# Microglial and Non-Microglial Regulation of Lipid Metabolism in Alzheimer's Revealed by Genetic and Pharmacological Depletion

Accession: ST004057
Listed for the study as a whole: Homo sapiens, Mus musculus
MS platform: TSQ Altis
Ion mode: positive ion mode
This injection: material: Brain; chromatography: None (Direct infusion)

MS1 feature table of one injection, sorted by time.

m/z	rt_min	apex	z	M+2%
697.4	0.34	9.4e5	-	-
512.0	0.34	5.4e5	-	-
516.4	0.34	5.1e5	-	-
551.9	0.34	4.5e5	-	-
653.6	0.34	4.4e5	-	-
620.7	0.34	4.3e5	-	-
686.5	0.34	4.2e5	-	-
611.3	0.34	3.9e5	-	-
595.5	0.34	3.8e5	-	-
859.8	0.34	3.5e5	-	-
544.6	0.34	3.4e5	-	-
601.2	0.35	1.0e6	-	-
749.7	0.35	7.1e5	-	-
560.9	0.35	6.9e5	-	-
580.4	0.35	5.8e5	-	-
625.3	0.35	5.6e5	-	-
599.6	0.35	4.6e5	-	-
639.4	0.35	4.4e5	-	-
622.4	0.35	4.4e5	-	-
731.7	0.35	4.1e5	-	-
703.2	0.35	3.8e5	-	-
957.7	0.35	3.5e5	-	-
944.9	0.36	4.7e5	-	-
776.8	0.36	4.6e5	-	-
845.6	0.36	4.5e5	-	-
596.5	0.36	4.4e5	-	-
608.3	0.37	7.5e5	-	-
609.2	0.37	6.5e5	-	-
894.5	0.37	6.4e5	-	-
514.9	0.37	4.3e5	-	-
697.6	0.37	4.2e5	-	-
612.6	0.37	4.1e5	-	-
603.8	0.37	3.6e5	-	-
577.2	0.38	9.7e5	-	-
575.8	0.38	8.8e5	-	-
730.3	0.38	6.3e5	-	-
590.4	0.38	6.0e5	-	-
597.4	0.38	5.3e5	-	-
859.5	0.38	4.9e5	-	-
568.0	0.38	4.5e5	-	-
610.6	0.38	4.1e5	-	-
646.5	0.38	3.7e5	-	-
907.4	0.38	3.5e5	-	-
960.6	0.38	3.5e5	-	-
882.3	0.38	3.3e5	-	-
729.3	0.38	5.7e5	-	-
648.7	0.38	5.1e5	-	-
684.8	0.38	4.7e5	-	-
986.5	0.38	4.1e5	-	-
629.6	0.38	4.1e5	-	-
984.5	0.38	3.8e5	1	-
823.1	0.38	3.7e5	-	-
988.9	0.38	3.5e5	-	-
979.6	0.38	3.5e5	-	-
585.3	0.39	5.1e5	-	-
561.6	0.39	5.0e5	-	-
627.6	0.39	4.2e5	-	-
543.3	0.39	4.0e5	-	-
881.8	0.39	3.9e5	-	-
638.7	0.39	3.6e5	-	-
715.1	0.39	3.5e5	-	-
892.0	0.39	3.4e5	-	-
699.0	0.39	3.4e5	-	-
611.8	0.40	6.9e5	-	-
612.4	0.40	6.0e5	-	-
865.4	0.40	4.4e5	-	-
592.0	0.40	4.2e5	-	-
833.9	0.40	3.3e5	-	-
753.7	0.41	6.8e5	-	-
533.7	0.41	6.2e5	-	-
786.8	0.41	5.0e5	-	-
675.3	0.41	4.9e5	-	-
879.5	0.41	4.2e5	-	-
557.6	0.41	4.1e5	-	-
872.6	0.41	3.9e5	-	-
626.3	0.41	3.8e5	-	-
914.1	0.41	3.6e5	-	-
825.0	0.41	3.6e5	-	-
537.8	0.42	4.9e5	-	-
630.3	0.42	4.1e5	-	-
912.6	0.42	3.8e5	-	-
542.7	0.42	3.7e5	-	-
664.8	0.42	3.4e5	-	-
584.0	0.43	8.4e5	-	-
613.7	0.43	7.2e5	-	-
988.3	0.43	5.2e5	-	-
987.5	0.43	5.0e5	-	-
578.8	0.43	4.7e5	-	-
686.9	0.43	4.2e5	-	-
621.0	0.43	3.9e5	-	-
577.6	0.43	3.8e5	-	-
506.2	0.43	3.6e5	-	-
659.8	0.43	3.3e5	-	-
762.5	0.43	1.0e6	-	-
731.4	0.43	5.5e5	-	-
621.8	0.43	4.5e5	-	-
828.3	0.43	4.1e5	1	-
911.4	0.43	3.8e5	-	-
536.5	0.43	3.6e5	-	-
526.5	0.44	8.7e5	-	-
